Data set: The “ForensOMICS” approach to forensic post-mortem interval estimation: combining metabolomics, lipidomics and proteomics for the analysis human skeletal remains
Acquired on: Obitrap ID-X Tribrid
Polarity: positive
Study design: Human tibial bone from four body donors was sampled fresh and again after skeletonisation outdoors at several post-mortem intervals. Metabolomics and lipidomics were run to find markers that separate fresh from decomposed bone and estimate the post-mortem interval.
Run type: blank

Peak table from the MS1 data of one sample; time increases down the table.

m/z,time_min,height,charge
514.422,13.62,2.5e5,-
717.555,13.62,2.5e5,-
524.416,13.62,2.5e5,-
685.566,13.62,2.5e5,-
656.455,13.62,2.5e5,-
967.663,13.62,2.3e5,-
615.409,13.62,2.3e5,-
888.612,13.62,2.3e5,-
464.431,13.62,2.3e5,-
903.127,13.62,2.2e5,-
564.072,13.62,2.2e5,-
441.330,13.62,2.1e5,-
475.415,13.62,2.1e5,-
568.442,13.62,2.0e5,-
425.311,13.62,1.9e5,-
646.500,13.62,1.9e5,-
399.309,13.62,1.9e5,-
467.378,13.62,1.9e5,-
608.098,13.62,1.8e5,-
932.136,13.62,1.8e5,-
734.554,13.62,1.8e5,-
823.074,13.62,1.8e5,-
966.693,13.62,1.8e5,-
440.322,13.62,1.8e5,-
375.348,13.62,1.8e5,-
448.840,13.62,1.7e5,-
990.179,13.62,1.7e5,-
593.088,13.73,3.7e5,-
569.069,13.73,2.1e5,-
656.454,13.73,2.0e5,-
487.361,13.74,3.0e5,-
429.319,13.74,2.3e5,-
637.115,13.78,2.7e5,-
612.761,13.78,2.5e5,-
882.838,13.78,2.5e5,-
514.879,13.78,1.8e5,-
695.483,13.78,1.8e5,-
665.420,13.78,1.7e5,-
495.024,13.79,1.8e5,-
909.867,13.80,2.1e5,-
757.036,13.82,2.1e5,-
908.862,13.82,3.1e5,-
622.774,13.84,1.9e5,-
642.112,13.85,2.5e5,-
583.745,13.87,1.9e5,-
666.131,13.87,2.8e5,-
519.712,13.88,2.4e5,-
699.596,13.89,2.4e5,-
910.124,13.89,2.2e5,-
514.376,13.95,1.9e5,-
894.848,13.96,3.6e5,-
487.361,13.96,2.1e5,-
607.764,13.99,3.8e5,-
895.851,14.00,2.3e5,-
837.090,14.01,2.4e5,-
967.664,14.01,2.1e5,-
539.719,14.05,1.9e5,-
888.111,14.05,3.0e5,-
661.488,14.05,1.9e5,-
880.615,14.08,4.0e5,-
990.179,14.08,1.8e5,-
624.957,14.11,2.9e5,-
989.677,14.12,1.8e5,-
695.147,14.15,1.8e5,-
665.797,14.19,3.0e5,-
583.744,14.19,2.3e5,-
504.702,14.20,2.8e5,-
651.121,14.22,3.4e5,-
495.024,14.24,2.2e5,-
910.124,14.24,2.1e5,-
705.514,14.24,2.0e5,-
642.112,14.25,1.7e5,-
823.075,14.26,1.7e5,-
514.392,14.26,1.7e5,-
684.562,14.27,5.4e5,1
488.359,14.27,5.3e5,-
825.773,14.27,5.2e5,-
466.375,14.27,5.2e5,-
824.770,14.27,5.2e5,-
656.530,14.27,5.1e5,1
528.407,14.27,5.1e5,-
700.557,14.27,5.0e5,-
444.333,14.27,5.0e5,-
924.140,14.27,4.9e5,2
524.375,14.27,4.8e5,-
598.452,14.27,4.8e5,-
699.595,14.27,4.7e5,-
793.064,14.27,4.7e5,-
1184.845,14.27,4.6e5,1
865.596,14.27,4.5e5,2
966.693,14.27,4.5e5,-
822.573,14.27,4.4e5,-
422.349,14.27,4.4e5,-
810.753,14.27,4.3e5,-
508.457,14.27,4.3e5,-
524.453,14.27,4.3e5,-
498.400,14.27,4.2e5,-
569.069,14.27,4.1e5,-
888.111,14.27,4.0e5,-
596.510,14.27,4.0e5,-
552.483,14.27,3.9e5,-
686.505,14.27,3.9e5,-
668.984,14.27,3.9e5,-
542.426,14.27,3.8e5,-
922.667,14.27,3.7e5,-
624.957,14.27,3.7e5,-
586.452,14.27,3.7e5,-
796.739,14.27,3.6e5,-
391.343,14.27,3.6e5,-
864.625,14.27,3.6e5,-
837.090,14.27,3.4e5,-
454.374,14.27,3.4e5,-
642.444,14.27,3.4e5,-
908.650,14.27,3.4e5,-
674.503,14.27,3.4e5,-
804.567,14.27,3.3e5,1
730.531,14.27,3.3e5,-
804.604,14.27,3.3e5,-
735.023,14.27,3.3e5,-
480.426,14.27,3.2e5,-
391.306,14.27,2.9e5,-
598.419,14.27,2.8e5,-
520.333,14.27,2.8e5,-
967.664,14.27,2.7e5,2
649.465,14.27,2.7e5,-
568.479,14.27,2.6e5,-
932.137,14.27,2.6e5,-
801.062,14.27,2.6e5,-
752.516,14.27,2.5e5,-
612.504,14.27,2.4e5,-
436.400,14.27,2.4e5,-
414.232,14.27,2.3e5,-
409.336,14.27,2.3e5,-
554.463,14.27,2.3e5,-
392.338,14.27,2.3e5,-
695.147,14.27,2.3e5,-
537.536,14.27,2.3e5,-
990.180,14.27,2.2e5,-
700.629,14.27,2.2e5,-
524.416,14.27,2.2e5,-
429.319,14.27,2.1e5,-
848.631,14.27,2.1e5,-
550.921,14.27,2.1e5,-
707.491,14.27,2.0e5,-
731.493,14.27,2.0e5,-
661.488,14.27,2.0e5,-
461.364,14.27,2.0e5,-
450.416,14.27,1.9e5,-
569.404,14.27,1.9e5,-
848.592,14.27,1.8e5,-
730.495,14.27,1.8e5,-
485.356,14.27,1.7e5,-
568.442,14.27,1.7e5,-
371.228,14.27,1.7e5,-
774.552,14.27,1.7e5,-
510.034,14.28,3.9e5,3
945.652,14.28,3.1e5,1
936.894,14.28,2.8e5,-
487.361,14.28,2.8e5,-
564.072,14.28,2.6e5,-
480.390,14.28,1.9e5,-
641.777,14.31,2.4e5,-
466.411,14.35,5.0e5,1
665.797,14.35,2.9e5,-
680.807,14.35,1.8e5,-
627.102,14.40,2.4e5,-
651.790,14.40,2.3e5,-
